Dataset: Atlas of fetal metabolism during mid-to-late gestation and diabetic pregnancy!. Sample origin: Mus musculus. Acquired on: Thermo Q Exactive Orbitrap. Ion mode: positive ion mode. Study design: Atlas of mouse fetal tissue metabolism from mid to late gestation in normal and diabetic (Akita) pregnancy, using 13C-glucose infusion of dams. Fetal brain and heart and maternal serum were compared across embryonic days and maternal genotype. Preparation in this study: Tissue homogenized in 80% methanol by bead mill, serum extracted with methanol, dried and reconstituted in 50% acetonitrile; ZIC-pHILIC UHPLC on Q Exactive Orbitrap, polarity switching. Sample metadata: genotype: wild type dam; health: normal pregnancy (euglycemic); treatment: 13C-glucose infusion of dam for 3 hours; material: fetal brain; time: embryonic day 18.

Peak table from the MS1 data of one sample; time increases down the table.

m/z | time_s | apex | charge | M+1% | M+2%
250.037 | 646 | 1.8e4 | - | - | -
219.029 | 646 | 1.7e4 | - | - | -
278.011 | 646 | 1.5e4 | - | - | -
274.039 | 646 | 9.8e3 | - | - | -
718.038 | 646 | 9.0e3 | - | - | -
297.056 | 649 | 5.9e4 | - | - | -
264.070 | 649 | 5.6e4 | - | - | -
236.998 | 649 | 3.5e4 | - | - | -
368.040 | 649 | 2.6e4 | - | - | -
232.996 | 649 | 2.2e4 | - | - | -
286.052 | 649 | 2.0e4 | - | - | -
609.092 | 649 | 1.1e4 | - | - | -
224.075 | 649 | 1.1e4 | - | - | -
239.004 | 649 | 9.7e3 | - | - | -
243.025 | 652 | 1.5e4 | - | - | -
270.180 | 652 | 1.1e4 | - | - | -
528.922 | 652 | 1.0e4 | - | - | -
218.149 | 652 | 1.0e4 | - | - | -
225.015 | 652 | 8.6e3 | - | - | -
284.196 | 652 | 8.4e3 | - | - | -
384.219 | 652 | 7.7e3 | - | - | -
175.107 | 652 | 6.6e3 | - | - | -
160.108 | 652 | 6.3e3 | - | - | -
406.144 | 656 | 8.7e4 | 1 | 17 | -
189.149 | 656 | 3.9e4 | - | - | -
344.012 | 656 | 3.8e4 | 1 | 24 | 25
189.089 | 656 | 2.9e4 | - | - | -
243.137 | 656 | 2.4e4 | - | - | -
369.004 | 656 | 1.9e4 | - | - | -
364.048 | 656 | 1.2e4 | - | - | -
359.032 | 656 | 1.0e4 | - | - | -
81.045 | 656 | 9.0e3 | - | - | -
536.163 | 656 | 6.5e3 | - | - | -
341.002 | 660 | 1.6e5 | 1 | 24 | 20
86.060 | 660 | 1.6e5 | 1 | 5 | -
362.984 | 660 | 6.1e4 | 1 | 27 | 22
347.022 | 660 | 5.0e4 | - | - | -
322.991 | 660 | 4.8e4 | 1 | 26 | 20
190.157 | 660 | 3.9e4 | - | - | -
505.973 | 660 | 2.0e4 | - | - | -
